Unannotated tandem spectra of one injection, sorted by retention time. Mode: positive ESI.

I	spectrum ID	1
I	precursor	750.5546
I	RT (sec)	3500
m/z: 750.5469; relInt: 6 | m/z: 707.4970; relInt: 18 | m/z: 609.5628; relInt: 100 | m/z: 608.5587; relInt: 26 | m/z: 607.5546; relInt: 45 | m/z: 607.3923; relInt: 5 | m/z: 551.3252; relInt: 5 | m/z: 361.2740; relInt: 7 | m/z: 184.0728; relInt: 13 | m/z: 164.0078; relInt: 12

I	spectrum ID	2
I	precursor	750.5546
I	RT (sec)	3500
m/z: 707.4816; relInt: 8 | m/z: 663.4438; relInt: 4 | m/z: 609.5873; relInt: 58 | m/z: 608.6127; relInt: 100 | m/z: 607.6187; relInt: 39 | m/z: 606.5880; relInt: 21 | m/z: 390.2805; relInt: 5 | m/z: 364.2267; relInt: 4

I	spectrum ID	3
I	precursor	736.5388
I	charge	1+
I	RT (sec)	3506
m/z: 710.4607; relInt: 66 | m/z: 664.6150; relInt: 32 | m/z: 653.5900; relInt: 20 | m/z: 639.5239; relInt: 30 | m/z: 558.8301; relInt: 100 | m/z: 354.2088; relInt: 7 | m/z: 292.3441; relInt: 39 | m/z: 184.0684; relInt: 60

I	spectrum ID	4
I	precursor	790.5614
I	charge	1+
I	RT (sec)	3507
m/z: 772.6809; relInt: 24 | m/z: 747.5328; relInt: 20 | m/z: 667.6826; relInt: 5 | m/z: 649.6041; relInt: 26 | m/z: 605.6245; relInt: 29 | m/z: 406.3984; relInt: 100 | m/z: 385.3143; relInt: 29 | m/z: 186.0563; relInt: 5 | m/z: 184.9966; relInt: 22 | m/z: 184.0059; relInt: 58

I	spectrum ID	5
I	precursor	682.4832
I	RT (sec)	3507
m/z: 637.4438; relInt: 31 | m/z: 622.4988; relInt: 100 | m/z: 604.6243; relInt: 26 | m/z: 482.2851; relInt: 42 | m/z: 431.9805; relInt: 17 | m/z: 416.3131; relInt: 23 | m/z: 408.4737; relInt: 20 | m/z: 342.2817; relInt: 30 | m/z: 311.2812; relInt: 39 | m/z: 310.3590; relInt: 18

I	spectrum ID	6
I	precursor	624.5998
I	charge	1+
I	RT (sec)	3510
m/z: 607.7148; relInt: 77 | m/z: 606.8420; relInt: 91 | m/z: 568.4015; relInt: 25 | m/z: 566.6381; relInt: 100 | m/z: 551.6088; relInt: 42 | m/z: 548.6670; relInt: 64 | m/z: 519.6146; relInt: 21 | m/z: 327.3213; relInt: 15 | m/z: 226.2210; relInt: 12 | m/z: 221.1326; relInt: 12

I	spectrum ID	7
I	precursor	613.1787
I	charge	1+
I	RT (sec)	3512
m/z: 358.0668; relInt: 100 | m/z: 357.0662; relInt: 97 | m/z: 356.0690; relInt: 96 | m/z: 355.0685; relInt: 39 | m/z: 287.0058; relInt: 37 | m/z: 286.0087; relInt: 34 | m/z: 285.0083; relInt: 31 | m/z: 223.0801; relInt: 22 | m/z: 221.0835; relInt: 36 | m/z: 149.0444; relInt: 41

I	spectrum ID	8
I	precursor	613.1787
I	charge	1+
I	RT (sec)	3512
m/z: 596.3099; relInt: 8 | m/z: 595.5857; relInt: 25 | m/z: 594.6510; relInt: 37 | m/z: 580.1719; relInt: 14 | m/z: 373.1907; relInt: 7 | m/z: 358.1413; relInt: 72 | m/z: 357.0846; relInt: 91 | m/z: 356.1418; relInt: 100 | m/z: 355.1960; relInt: 35 | m/z: 221.1029; relInt: 12

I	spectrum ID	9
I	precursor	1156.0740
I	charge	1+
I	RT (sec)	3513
m/z: 1137.8417; relInt: 67 | m/z: 935.0852; relInt: 27 | m/z: 619.5193; relInt: 15 | m/z: 590.6407; relInt: 77 | m/z: 589.6187; relInt: 96 | m/z: 588.5996; relInt: 100 | m/z: 504.1193; relInt: 13 | m/z: 501.2680; relInt: 13 | m/z: 495.2836; relInt: 18 | m/z: 406.1381; relInt: 13

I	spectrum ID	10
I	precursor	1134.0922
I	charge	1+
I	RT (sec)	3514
m/z: 1134.0956; relInt: 100 | m/z: 1116.8293; relInt: 57 | m/z: 1088.2460; relInt: 30 | m/z: 1070.2037; relInt: 42 | m/z: 867.9807; relInt: 24 | m/z: 581.3886; relInt: 21 | m/z: 483.5096; relInt: 50 | m/z: 423.2407; relInt: 35 | m/z: 385.3108; relInt: 36 | m/z: 384.4248; relInt: 21

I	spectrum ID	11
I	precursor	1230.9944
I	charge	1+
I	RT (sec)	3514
m/z: 1213.8118; relInt: 53 | m/z: 1212.8901; relInt: 61 | m/z: 1171.1935; relInt: 100 | m/z: 1170.1453; relInt: 57 | m/z: 1056.8662; relInt: 36 | m/z: 811.6965; relInt: 39 | m/z: 810.7395; relInt: 31 | m/z: 644.2860; relInt: 28 | m/z: 591.5850; relInt: 32 | m/z: 488.2667; relInt: 34

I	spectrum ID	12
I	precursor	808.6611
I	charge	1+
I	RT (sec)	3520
m/z: 264.2679; relInt: 26 | m/z: 186.0772; relInt: 7 | m/z: 185.0764; relInt: 15 | m/z: 184.0727; relInt: 100 | m/z: 146.9807; relInt: 3 | m/z: 124.9996; relInt: 4

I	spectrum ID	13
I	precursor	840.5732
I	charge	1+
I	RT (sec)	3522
m/z: 822.9623; relInt: 26 | m/z: 803.7426; relInt: 19 | m/z: 798.0190; relInt: 30 | m/z: 717.5890; relInt: 66 | m/z: 677.9600; relInt: 35 | m/z: 655.7079; relInt: 38 | m/z: 534.4432; relInt: 33 | m/z: 529.1453; relInt: 20 | m/z: 528.3653; relInt: 20 | m/z: 184.0028; relInt: 100

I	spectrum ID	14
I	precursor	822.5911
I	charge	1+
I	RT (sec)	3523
m/z: 805.6482; relInt: 9 | m/z: 780.6698; relInt: 5 | m/z: 763.5170; relInt: 11 | m/z: 762.7346; relInt: 5 | m/z: 682.2965; relInt: 10 | m/z: 681.6272; relInt: 100 | m/z: 508.4508; relInt: 8 | m/z: 375.2776; relInt: 7 | m/z: 184.1483; relInt: 6

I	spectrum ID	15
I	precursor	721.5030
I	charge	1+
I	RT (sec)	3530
m/z: 703.5673; relInt: 38 | m/z: 660.5260; relInt: 53 | m/z: 623.7074; relInt: 86 | m/z: 618.5199; relInt: 98 | m/z: 583.7211; relInt: 24 | m/z: 559.8073; relInt: 45 | m/z: 463.2162; relInt: 42 | m/z: 455.1549; relInt: 100 | m/z: 367.0980; relInt: 71 | m/z: 167.0993; relInt: 27

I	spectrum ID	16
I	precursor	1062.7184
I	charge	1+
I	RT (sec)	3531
m/z: 1045.7313; relInt: 30 | m/z: 1044.9269; relInt: 78 | m/z: 1012.9370; relInt: 29 | m/z: 975.4742; relInt: 37 | m/z: 824.9708; relInt: 33 | m/z: 741.1019; relInt: 38 | m/z: 641.5392; relInt: 33 | m/z: 498.3392; relInt: 100 | m/z: 424.1620; relInt: 48 | m/z: 412.1265; relInt: 33

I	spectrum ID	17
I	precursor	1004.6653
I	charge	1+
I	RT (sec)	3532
m/z: 986.8112; relInt: 20 | m/z: 948.6328; relInt: 100 | m/z: 892.6381; relInt: 14 | m/z: 836.6205; relInt: 12 | m/z: 820.6602; relInt: 14 | m/z: 786.4896; relInt: 49 | m/z: 550.3915; relInt: 31 | m/z: 494.3287; relInt: 15 | m/z: 384.3759; relInt: 10 | m/z: 219.1539; relInt: 32

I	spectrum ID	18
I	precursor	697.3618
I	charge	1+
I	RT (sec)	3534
m/z: 653.7470; relInt: 4 | m/z: 641.2885; relInt: 3 | m/z: 584.2795; relInt: 6 | m/z: 455.4306; relInt: 6 | m/z: 376.3061; relInt: 5 | m/z: 359.2783; relInt: 3 | m/z: 312.3503; relInt: 11 | m/z: 311.2711; relInt: 100 | m/z: 269.2712; relInt: 4 | m/z: 264.3114; relInt: 5

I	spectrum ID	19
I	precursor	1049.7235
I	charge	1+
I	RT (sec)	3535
m/z: 989.9081; relInt: 23 | m/z: 885.7787; relInt: 18 | m/z: 861.9895; relInt: 19 | m/z: 841.7737; relInt: 17 | m/z: 774.6254; relInt: 17 | m/z: 743.7042; relInt: 20 | m/z: 665.5780; relInt: 100 | m/z: 443.6989; relInt: 18 | m/z: 422.4971; relInt: 17 | m/z: 347.3400; relInt: 17

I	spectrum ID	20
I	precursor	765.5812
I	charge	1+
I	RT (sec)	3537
m/z: 765.5831; relInt: 100 | m/z: 667.4706; relInt: 2 | m/z: 483.3276; relInt: 1 | m/z: 327.1739; relInt: 2 | m/z: 280.2626; relInt: 3 | m/z: 263.2555; relInt: 9 | m/z: 262.2522; relInt: 22 | m/z: 250.2519; relInt: 3 | m/z: 185.0765; relInt: 2 | m/z: 184.0728; relInt: 6

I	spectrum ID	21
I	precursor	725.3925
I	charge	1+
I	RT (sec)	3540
m/z: 707.8065; relInt: 37 | m/z: 691.4064; relInt: 12 | m/z: 681.5436; relInt: 74 | m/z: 627.6350; relInt: 100 | m/z: 626.8915; relInt: 31 | m/z: 605.7567; relInt: 18 | m/z: 601.5646; relInt: 20 | m/z: 484.3598; relInt: 26 | m/z: 441.1255; relInt: 18 | m/z: 241.2854; relInt: 12

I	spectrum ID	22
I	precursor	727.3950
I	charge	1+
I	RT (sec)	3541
m/z: 709.6151; relInt: 34 | m/z: 708.7520; relInt: 32 | m/z: 683.7839; relInt: 100 | m/z: 681.2363; relInt: 17 | m/z: 629.5823; relInt: 19 | m/z: 628.7290; relInt: 63 | m/z: 469.6602; relInt: 14 | m/z: 386.4482; relInt: 14 | m/z: 294.2460; relInt: 14 | m/z: 163.9848; relInt: 21

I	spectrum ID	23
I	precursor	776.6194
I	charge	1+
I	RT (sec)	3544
m/z: 758.5253; relInt: 7 | m/z: 733.7069; relInt: 100 | m/z: 635.6918; relInt: 15 | m/z: 591.6071; relInt: 4 | m/z: 483.3941; relInt: 7 | m/z: 465.3545; relInt: 6 | m/z: 392.3799; relInt: 20 | m/z: 385.4094; relInt: 10 | m/z: 364.3559; relInt: 5 | m/z: 184.0836; relInt: 11

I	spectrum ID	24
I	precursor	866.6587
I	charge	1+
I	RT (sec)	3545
m/z: 681.5736; relInt: 4 | m/z: 582.3243; relInt: 3 | m/z: 524.3989; relInt: 3 | m/z: 183.9681; relInt: 100

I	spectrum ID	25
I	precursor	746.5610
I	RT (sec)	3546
m/z: 649.6614; relInt: 6 | m/z: 605.5834; relInt: 100 | m/z: 184.0744; relInt: 28

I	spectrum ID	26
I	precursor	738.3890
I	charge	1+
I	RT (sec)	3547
m/z: 721.6857; relInt: 41 | m/z: 720.7043; relInt: 47 | m/z: 695.5774; relInt: 100 | m/z: 614.7260; relInt: 45 | m/z: 592.5874; relInt: 40 | m/z: 591.6725; relInt: 24 | m/z: 558.5789; relInt: 51 | m/z: 521.6127; relInt: 21 | m/z: 482.4044; relInt: 45 | m/z: 264.2885; relInt: 21

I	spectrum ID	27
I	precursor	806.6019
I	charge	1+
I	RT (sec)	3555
m/z: 789.6971; relInt: 6 | m/z: 666.6829; relInt: 4 | m/z: 552.4019; relInt: 3 | m/z: 551.3835; relInt: 43 | m/z: 498.4344; relInt: 5 | m/z: 497.3732; relInt: 100 | m/z: 418.4462; relInt: 5 | m/z: 417.4489; relInt: 3 | m/z: 391.2969; relInt: 10 | m/z: 390.3073; relInt: 12

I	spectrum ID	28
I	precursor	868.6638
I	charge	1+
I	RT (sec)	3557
m/z: 810.6763; relInt: 6 | m/z: 783.5396; relInt: 13 | m/z: 781.5973; relInt: 10 | m/z: 683.6606; relInt: 14 | m/z: 661.6866; relInt: 10 | m/z: 583.3925; relInt: 7 | m/z: 208.0096; relInt: 7 | m/z: 185.9462; relInt: 8 | m/z: 185.0239; relInt: 26 | m/z: 183.9629; relInt: 100

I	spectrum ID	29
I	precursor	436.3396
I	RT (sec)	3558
m/z: 411.1252; relInt: 4 | m/z: 401.1410; relInt: 4 | m/z: 389.2594; relInt: 4 | m/z: 322.2426; relInt: 4 | m/z: 212.9461; relInt: 16 | m/z: 210.9488; relInt: 26 | m/z: 208.9521; relInt: 7 | m/z: 152.0716; relInt: 4 | m/z: 149.0227; relInt: 9 | m/z: 98.9840; relInt: 100

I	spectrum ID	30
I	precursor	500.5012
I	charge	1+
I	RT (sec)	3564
m/z: 471.7056; relInt: 18 | m/z: 464.4622; relInt: 46 | m/z: 458.1664; relInt: 100 | m/z: 452.1902; relInt: 95 | m/z: 412.2331; relInt: 30 | m/z: 343.1561; relInt: 37 | m/z: 202.9852; relInt: 21 | m/z: 153.1018; relInt: 38

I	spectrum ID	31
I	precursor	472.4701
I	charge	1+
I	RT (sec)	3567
m/z: 464.4718; relInt: 66 | m/z: 462.1144; relInt: 41 | m/z: 454.3349; relInt: 100 | m/z: 445.5391; relInt: 86 | m/z: 412.1235; relInt: 28 | m/z: 255.1598; relInt: 20 | m/z: 245.0216; relInt: 9 | m/z: 235.0073; relInt: 23 | m/z: 187.0785; relInt: 35 | m/z: 111.0850; relInt: 48

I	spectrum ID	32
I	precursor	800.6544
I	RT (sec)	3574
m/z: 782.6426; relInt: 21 | m/z: 768.7488; relInt: 11 | m/z: 759.6246; relInt: 9 | m/z: 757.6677; relInt: 12 | m/z: 744.6981; relInt: 20 | m/z: 678.6674; relInt: 30 | m/z: 416.2135; relInt: 14 | m/z: 380.4252; relInt: 9 | m/z: 264.2633; relInt: 16 | m/z: 184.0214; relInt: 100

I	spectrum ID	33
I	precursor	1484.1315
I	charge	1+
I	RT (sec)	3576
m/z: 1484.1532; relInt: 27 | m/z: 1246.5815; relInt: 13 | m/z: 1108.5613; relInt: 11 | m/z: 1030.8542; relInt: 26 | m/z: 952.4220; relInt: 10 | m/z: 780.5779; relInt: 100 | m/z: 704.5594; relInt: 15 | m/z: 639.7917; relInt: 13 | m/z: 392.2344; relInt: 34 | m/z: 389.4220; relInt: 24

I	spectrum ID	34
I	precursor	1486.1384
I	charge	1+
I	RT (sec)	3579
m/z: 1032.9806; relInt: 19 | m/z: 782.5551; relInt: 63 | m/z: 781.6859; relInt: 100 | m/z: 780.5427; relInt: 52 | m/z: 705.5747; relInt: 20 | m/z: 640.5680; relInt: 9 | m/z: 393.2905; relInt: 17 | m/z: 392.3046; relInt: 30 | m/z: 390.3203; relInt: 15 | m/z: 389.4047; relInt: 12

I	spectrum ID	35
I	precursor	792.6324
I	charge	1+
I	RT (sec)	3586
m/z: 651.5508; relInt: 61 | m/z: 607.6068; relInt: 4 | m/z: 185.9649; relInt: 11 | m/z: 184.9798; relInt: 31 | m/z: 183.9887; relInt: 100

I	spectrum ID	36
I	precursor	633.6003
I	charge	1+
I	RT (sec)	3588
m/z: 633.5939; relInt: 100 | m/z: 615.5450; relInt: 14 | m/z: 603.6511; relInt: 2 | m/z: 559.5564; relInt: 2 | m/z: 349.3351; relInt: 4 | m/z: 331.2773; relInt: 2 | m/z: 293.3091; relInt: 12 | m/z: 275.2819; relInt: 2 | m/z: 267.2859; relInt: 5 | m/z: 265.2206; relInt: 6

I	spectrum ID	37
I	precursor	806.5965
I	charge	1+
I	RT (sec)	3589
m/z: 788.7134; relInt: 73 | m/z: 763.6997; relInt: 29 | m/z: 422.3300; relInt: 63 | m/z: 421.3784; relInt: 100 | m/z: 420.3177; relInt: 83 | m/z: 418.4339; relInt: 77 | m/z: 392.2635; relInt: 27 | m/z: 389.3072; relInt: 21 | m/z: 386.3352; relInt: 35 | m/z: 385.3572; relInt: 21

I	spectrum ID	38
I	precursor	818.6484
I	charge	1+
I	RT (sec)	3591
m/z: 775.6741; relInt: 5 | m/z: 186.0049; relInt: 10 | m/z: 184.9926; relInt: 26 | m/z: 184.0303; relInt: 100

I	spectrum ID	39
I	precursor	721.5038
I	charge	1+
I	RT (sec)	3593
m/z: 704.3623; relInt: 69 | m/z: 703.3705; relInt: 89 | m/z: 675.6638; relInt: 57 | m/z: 661.3625; relInt: 57 | m/z: 592.5656; relInt: 60 | m/z: 580.7017; relInt: 63 | m/z: 483.4832; relInt: 70 | m/z: 465.3052; relInt: 76 | m/z: 371.0180; relInt: 100 | m/z: 183.9924; relInt: 97

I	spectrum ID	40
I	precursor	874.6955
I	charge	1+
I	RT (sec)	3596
m/z: 856.6725; relInt: 81 | m/z: 838.7200; relInt: 15 | m/z: 816.7123; relInt: 12 | m/z: 815.8043; relInt: 34 | m/z: 814.5338; relInt: 100 | m/z: 733.7513; relInt: 14 | m/z: 690.7874; relInt: 13 | m/z: 689.6942; relInt: 89 | m/z: 637.4738; relInt: 14 | m/z: 549.0853; relInt: 12

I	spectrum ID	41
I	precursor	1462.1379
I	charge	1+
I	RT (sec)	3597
m/z: 982.8746; relInt: 29 | m/z: 981.8540; relInt: 18 | m/z: 732.5449; relInt: 60 | m/z: 731.6058; relInt: 100 | m/z: 730.5289; relInt: 65 | m/z: 591.6686; relInt: 14 | m/z: 590.6396; relInt: 20 | m/z: 589.6190; relInt: 14 | m/z: 393.2477; relInt: 20 | m/z: 392.2566; relInt: 42

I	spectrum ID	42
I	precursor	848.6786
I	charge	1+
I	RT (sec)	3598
m/z: 710.0352; relInt: 8 | m/z: 707.5821; relInt: 33 | m/z: 685.5889; relInt: 10 | m/z: 338.3661; relInt: 7 | m/z: 282.2725; relInt: 8 | m/z: 184.0727; relInt: 100 | m/z: 181.7823; relInt: 7 | m/z: 167.9792; relInt: 14 | m/z: 164.0076; relInt: 25 | m/z: 120.9653; relInt: 21

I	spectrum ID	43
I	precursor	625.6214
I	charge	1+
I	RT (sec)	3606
m/z: 607.5234; relInt: 18 | m/z: 591.4090; relInt: 7 | m/z: 567.6323; relInt: 25 | m/z: 566.6332; relInt: 7 | m/z: 565.4800; relInt: 11 | m/z: 383.3124; relInt: 7 | m/z: 341.3697; relInt: 9 | m/z: 339.3306; relInt: 100 | m/z: 287.2178; relInt: 13 | m/z: 264.2159; relInt: 7

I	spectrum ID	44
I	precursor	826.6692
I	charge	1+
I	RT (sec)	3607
m/z: 826.6653; relInt: 100 | m/z: 808.9180; relInt: 3 | m/z: 797.8143; relInt: 5 | m/z: 784.5494; relInt: 7 | m/z: 783.6337; relInt: 18 | m/z: 728.3082; relInt: 2 | m/z: 703.7633; relInt: 4 | m/z: 685.6993; relInt: 11 | m/z: 524.5259; relInt: 2 | m/z: 442.2944; relInt: 3

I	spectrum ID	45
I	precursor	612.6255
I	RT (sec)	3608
m/z: 594.5803; relInt: 100 | m/z: 357.0660; relInt: 68 | m/z: 356.0687; relInt: 21 | m/z: 355.0685; relInt: 40 | m/z: 318.2989; relInt: 15 | m/z: 300.2891; relInt: 27 | m/z: 282.2785; relInt: 27 | m/z: 269.2466; relInt: 16 | m/z: 264.2673; relInt: 28 | m/z: 221.0834; relInt: 16

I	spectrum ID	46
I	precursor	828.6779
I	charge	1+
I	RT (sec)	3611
m/z: 811.3483; relInt: 14 | m/z: 810.6106; relInt: 100 | m/z: 786.2555; relInt: 8 | m/z: 785.5151; relInt: 92 | m/z: 769.4635; relInt: 19 | m/z: 705.6208; relInt: 10 | m/z: 687.6510; relInt: 56 | m/z: 686.9573; relInt: 10 | m/z: 685.6792; relInt: 12 | m/z: 184.0239; relInt: 9

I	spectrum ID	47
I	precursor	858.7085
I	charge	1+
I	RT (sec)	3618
m/z: 840.8805; relInt: 4 | m/z: 800.7151; relInt: 9 | m/z: 782.6890; relInt: 100 | m/z: 771.5276; relInt: 5 | m/z: 673.5930; relInt: 20 | m/z: 638.6378; relInt: 7 | m/z: 620.6368; relInt: 13

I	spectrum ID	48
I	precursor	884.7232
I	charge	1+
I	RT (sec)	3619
m/z: 778.4641; relInt: 6 | m/z: 646.6099; relInt: 7 | m/z: 628.6009; relInt: 37 | m/z: 616.6056; relInt: 9 | m/z: 420.8189; relInt: 6 | m/z: 337.7998; relInt: 6 | m/z: 282.2748; relInt: 11 | m/z: 264.2679; relInt: 100 | m/z: 252.2670; relInt: 22 | m/z: 118.0583; relInt: 5

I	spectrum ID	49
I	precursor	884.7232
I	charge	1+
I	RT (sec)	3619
m/z: 826.7078; relInt: 11 | m/z: 809.7826; relInt: 3 | m/z: 808.7186; relInt: 100 | m/z: 664.5984; relInt: 4 | m/z: 646.6901; relInt: 13

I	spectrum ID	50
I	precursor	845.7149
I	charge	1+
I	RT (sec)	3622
m/z: 186.0769; relInt: 18 | m/z: 185.0763; relInt: 30 | m/z: 184.0726; relInt: 100 | m/z: 124.9995; relInt: 7

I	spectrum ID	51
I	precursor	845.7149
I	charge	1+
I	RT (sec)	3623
m/z: 827.6975; relInt: 40 | m/z: 802.7762; relInt: 21 | m/z: 705.5353; relInt: 23 | m/z: 507.3669; relInt: 51 | m/z: 506.3520; relInt: 90 | m/z: 467.3766; relInt: 55 | m/z: 466.3877; relInt: 35 | m/z: 404.4990; relInt: 22 | m/z: 185.1249; relInt: 35 | m/z: 184.0852; relInt: 100

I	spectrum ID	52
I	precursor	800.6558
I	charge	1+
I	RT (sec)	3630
m/z: 782.9274; relInt: 100 | m/z: 758.5266; relInt: 27 | m/z: 757.5603; relInt: 22 | m/z: 740.9340; relInt: 12 | m/z: 695.7638; relInt: 22 | m/z: 659.6544; relInt: 32 | m/z: 637.6761; relInt: 15 | m/z: 620.7717; relInt: 30 | m/z: 562.3301; relInt: 10 | m/z: 184.1127; relInt: 37

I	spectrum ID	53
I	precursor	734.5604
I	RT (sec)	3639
m/z: 716.7361; relInt: 3 | m/z: 695.7670; relInt: 4 | m/z: 688.6646; relInt: 4 | m/z: 652.6873; relInt: 3 | m/z: 511.5049; relInt: 5 | m/z: 507.4073; relInt: 5 | m/z: 496.5144; relInt: 4 | m/z: 357.1066; relInt: 25 | m/z: 185.0225; relInt: 8 | m/z: 183.9811; relInt: 100

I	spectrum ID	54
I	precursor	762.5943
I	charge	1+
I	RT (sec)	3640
m/z: 762.5897; relInt: 55 | m/z: 745.0144; relInt: 3 | m/z: 744.2568; relInt: 3 | m/z: 719.5922; relInt: 3 | m/z: 322.2997; relInt: 14 | m/z: 185.0108; relInt: 4 | m/z: 183.9652; relInt: 100

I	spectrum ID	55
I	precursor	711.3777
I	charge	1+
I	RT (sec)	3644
m/z: 694.2949; relInt: 100 | m/z: 666.6365; relInt: 66 | m/z: 620.7133; relInt: 16 | m/z: 613.7977; relInt: 14 | m/z: 612.6101; relInt: 18 | m/z: 591.7247; relInt: 24 | m/z: 531.8077; relInt: 25 | m/z: 530.6837; relInt: 10 | m/z: 471.3068; relInt: 10 | m/z: 337.3883; relInt: 65

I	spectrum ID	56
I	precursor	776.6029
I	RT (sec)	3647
m/z: 758.5490; relInt: 7 | m/z: 733.5909; relInt: 3 | m/z: 652.6589; relInt: 4 | m/z: 635.5952; relInt: 100 | m/z: 634.6226; relInt: 13 | m/z: 633.6002; relInt: 8 | m/z: 392.2087; relInt: 36 | m/z: 385.3345; relInt: 13

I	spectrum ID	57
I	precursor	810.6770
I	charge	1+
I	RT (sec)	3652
m/z: 713.4603; relInt: 10 | m/z: 265.2727; relInt: 6 | m/z: 264.2682; relInt: 6 | m/z: 263.2547; relInt: 18 | m/z: 262.2518; relInt: 11 | m/z: 207.9968; relInt: 6 | m/z: 185.0762; relInt: 13 | m/z: 184.0726; relInt: 100 | m/z: 146.9812; relInt: 9

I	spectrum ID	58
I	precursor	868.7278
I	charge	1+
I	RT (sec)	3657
m/z: 834.7047; relInt: 11 | m/z: 832.8018; relInt: 7 | m/z: 810.6665; relInt: 56 | m/z: 792.6824; relInt: 100 | m/z: 648.6281; relInt: 13 | m/z: 630.6508; relInt: 12 | m/z: 183.9648; relInt: 18

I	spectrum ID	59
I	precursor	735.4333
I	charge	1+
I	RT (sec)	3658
m/z: 719.4017; relInt: 36 | m/z: 718.6531; relInt: 15 | m/z: 717.9512; relInt: 10 | m/z: 380.3557; relInt: 65 | m/z: 379.3282; relInt: 37 | m/z: 362.3889; relInt: 27 | m/z: 361.3241; relInt: 11 | m/z: 321.9247; relInt: 28 | m/z: 184.9290; relInt: 19 | m/z: 183.9314; relInt: 100

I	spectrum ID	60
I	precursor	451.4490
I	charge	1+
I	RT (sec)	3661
m/z: 398.1365; relInt: 4 | m/z: 397.4305; relInt: 100 | m/z: 379.4589; relInt: 4 | m/z: 377.3906; relInt: 17

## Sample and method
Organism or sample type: Mus musculus
Instrument: LTQ Orbitrap Velos
Run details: method: LC-MS/MS lipidomics, positive mode, C18 150 mm; strain: C57BL/6J; treatment: West Nile virus E218A mutant; time: 1 days; extract: MPLEx chloroform/methanol, lipid phase; material: brain cortex
Data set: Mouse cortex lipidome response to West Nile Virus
